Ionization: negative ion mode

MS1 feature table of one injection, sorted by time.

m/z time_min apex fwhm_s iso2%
101.942 0.08 8.1e0 5 -
162.899 0.09 1.0e1 5 -
156.897 0.09 7.1e0 4 -
235.930 0.09 6.1e0 4 -
160.899 0.10 1.1e1 7 -
114.949 0.10 5.1e0 4 -
132.877 0.11 4.1e0 10 -
150.918 0.12 6.6e0 4 -
218.871 0.14 8.1e0 4 -
206.974 0.15 2.0e1 9 -
182.963 0.17 5.1e0 6 -
424.795 0.18 4.1e0 4 -
190.928 0.19 1.6e1 10 -
173.874 0.19 1.4e1 5 -
180.903 0.19 6.9e0 2 -
101.944 0.19 5.1e0 4 -
146.944 0.20 1.8e1 4 -
128.932 0.20 4.1e0 4 -
174.878 0.21 1.1e1 7 -
160.893 0.21 9.1e0 3 -
159.896 0.21 7.1e0 8 -
180.909 0.23 8.1e0 6 -
190.933 0.25 1.9e1 13 -
218.866 0.26 9.0e0 7 -
206.978 0.27 2.4e1 6 -
162.895 0.27 1.4e1 2 -
100.933 0.27 5.1e0 3 -
176.861 0.29 5.1e0 5 -
145.934 0.31 1.1e1 10 -
156.905 0.32 5.4e0 4 -
229.030 0.32 5.1e0 3 -
162.901 0.33 7.1e0 4 -
218.873 0.35 9.1e0 5 -
172.872 0.35 6.1e0 4 -
134.990 0.36 1.9e1 12 -
145.939 0.36 9.1e0 6 -
137.010 0.37 4.3e1 3 -
112.993 0.37 8.5e0 3 -
114.941 0.37 5.1e0 4 -
128.930 0.38 4.1e0 4 -
160.903 0.40 7.1e0 7 -
180.978 0.40 5.0e0 6 -
206.978 0.41 1.8e1 3 -
101.947 0.41 4.1e0 4 -
180.905 0.42 1.1e1 5 -
162.929 0.42 6.3e0 3 -
116.931 0.43 2.2e1 5 -
262.863 0.43 1.2e1 6 -
156.898 0.43 8.1e0 4 -
115.921 0.44 6.1e0 3 -
118.994 0.45 1.1e1 14 -
165.907 0.45 5.1e0 7 -
173.873 0.46 1.7e1 5 -
162.892 0.46 9.1e0 4 -
183.023 0.47 1.2e1 6 -
158.895 0.47 5.7e0 4 -
159.888 0.47 5.1e0 5 -
146.936 0.48 1.8e1 6 -
137.012 0.49 4.9e1 18 -
210.960 0.50 1.1e1 4 -
105.943 0.50 4.1e0 4 -
103.921 0.52 1.3e1 13 -
150.920 0.55 8.5e0 6 -
116.930 0.56 2.2e1 7 -
469.786 0.57 6.7e0 5 -
162.902 0.57 9.1e0 3 -
180.973 0.59 7.1e0 3 -
162.983 0.60 2.3e1 4 -
206.983 0.60 2.2e1 6 -
115.926 0.62 4.1e0 5 -
152.906 0.63 6.4e0 3 -
183.020 0.63 1.1e1 4 -
164.902 0.63 7.1e0 4 -
190.927 0.64 1.8e1 4 -
206.975 0.65 3.1e1 4 -
146.941 0.65 1.9e1 10 -
103.926 0.65 1.2e1 9 -
162.987 0.66 3.1e1 4 -
118.994 0.66 1.5e1 7 -
178.983 0.67 1.8e1 4 -
183.016 0.70 1.3e1 3 -
534.875 0.71 6.2e1 4 -
843.867 0.71 4.5e1 3 -
764.815 0.71 3.3e1 4 -
604.864 0.71 2.4e1 2 -
118.968 0.71 2.4e1 3 -
520.887 0.72 6.7e1 2 -
874.817 0.72 5.9e1 3 -
244.963 0.72 5.9e1 3 -
146.965 0.72 4.8e1 3 -
976.809 0.72 4.7e1 4 -
102.988 0.72 4.6e1 3 -
776.816 0.72 4.2e1 3 -
1103.786 0.72 3.8e1 3 -
886.789 0.72 1.7e1 3 -
647.851 0.73 6.6e1 3 -
488.901 0.73 1.7e1 3 -
229.976 0.74 1.4e1 2 -
276.956 0.74 5.1e1 3 -
1076.788 0.74 2.8e1 3 -
746.630 0.85 6.5e1 3 -
509.738 0.85 5.6e1 3 -
102.058 0.86 6.0e1 3 -
107.995 0.87 6.0e1 5 -
874.875 0.87 5.5e1 5 -
383.108 0.88 5.3e1 3 -
299.034 0.90 4.1e1 4 -
564.789 0.90 3.7e1 3 -
434.960 0.90 2.4e1 3 -
135.032 0.90 3.5e1 3 -
292.920 0.90 1.3e1 4 -
247.853 0.91 2.8e1 2 -
362.727 0.92 6.0e1 9 -
330.878 0.93 6.4e1 4 -
267.077 0.93 5.2e1 3 -
234.893 0.94 6.5e1 11 -
579.000 0.94 4.3e1 4 -
463.041 0.94 3.1e1 3 -
166.978 0.95 6.2e1 2 -
129.022 0.95 5.2e1 4 -
1054.053 0.95 4.1e1 3 -
137.012 0.95 2.7e1 3 -
146.048 0.96 6.0e1 3 -
306.080 0.96 5.9e1 3 -
590.969 0.96 4.7e1 3 -
275.982 0.96 4.4e1 3 -
362.719 0.99 5.5e1 8 -
350.824 0.99 2.5e1 3 -
627.911 0.99 2.2e1 6 -
116.930 0.99 1.7e1 7 -
116.007 0.99 1.1e1 3 -
738.933 1.00 4.6e1 7 -
567.061 1.00 3.7e1 6 -
542.691 1.01 5.8e1 4 -
384.780 1.01 4.1e1 4 -
640.680 1.01 3.9e1 4 -
406.771 1.01 3.4e1 3 -
388.775 1.01 2.3e1 4 -
558.655 1.01 1.9e1 3 -
194.934 1.01 4.8e1 4 -
286.807 1.01 4.7e1 2 -
346.829 1.01 2.6e1 5 -
408.774 1.01 2.6e1 4 -
224.812 1.01 2.5e1 7 -
461.838 1.01 1.7e1 4 -
481.757 1.01 1.6e1 3 -
173.013 1.02 3.9e1 9 -
322.868 1.02 1.3e1 6 -
143.001 1.03 6.0e1 19 -
520.715 1.03 3.4e1 7 -
421.728 1.03 2.6e1 4 -
557.656 1.03 1.4e1 3 -
617.698 1.03 1.2e1 4 -
521.701 1.03 8.1e0 4 -
617.955 1.04 2.6e1 5 -
270.846 1.04 2.3e1 5 -
101.028 1.04 1.1e1 3 -
342.120 1.05 3.0e1 6 -
308.800 1.05 1.8e1 3 -
168.897 1.06 1.7e1 6 -
618.981 1.07 1.9e1 6 -
424.026 1.07 1.5e1 4 -
179.886 1.07 8.1e0 3 -
362.853 1.07 1.1e1 5 -
587.059 1.07 8.1e0 4 -
247.849 1.09 5.8e1 10 -
112.992 1.09 2.7e1 5 -
337.086 1.10 1.4e1 5 -
566.050 1.12 4.6e1 6 -
716.925 1.12 1.2e1 4 -
542.712 1.12 1.0e1 4 -
437.042 1.12 2.3e1 5 -
103.924 1.12 7.1e0 7 -
286.819 1.15 2.9e1 5 -
503.160 1.15 2.1e1 6 -
643.167 1.15 1.6e1 4 -
417.946 1.16 2.3e1 5 -
146.048 1.16 1.7e1 6 -
145.021 1.16 1.5e1 7 -
112.989 1.17 1.7e1 5 -
324.913 1.17 1.3e1 4 -
152.899 1.18 2.7e1 11 -
536.044 1.18 7.1e0 3 -
200.951 1.18 6.6e0 5 -
448.845 1.18 5.1e0 5 -
116.931 1.18 1.6e1 10 -
604.076 1.18 1.4e1 4 -
418.952 1.18 6.9e0 4 -
620.022 1.19 2.8e1 4 -
308.079 1.19 2.2e1 5 -
111.017 1.19 1.4e1 9 -
457.968 1.20 3.5e1 2 -
535.038 1.20 1.8e1 5 -
593.901 1.20 1.1e1 7 -
782.236 1.20 6.1e0 2 -
442.005 1.21 3.1e1 6 -
323.031 1.21 2.4e1 6 -
210.093 1.21 2.1e1 3 -
338.069 1.21 2.1e1 4 -
346.036 1.21 1.7e1 7 -
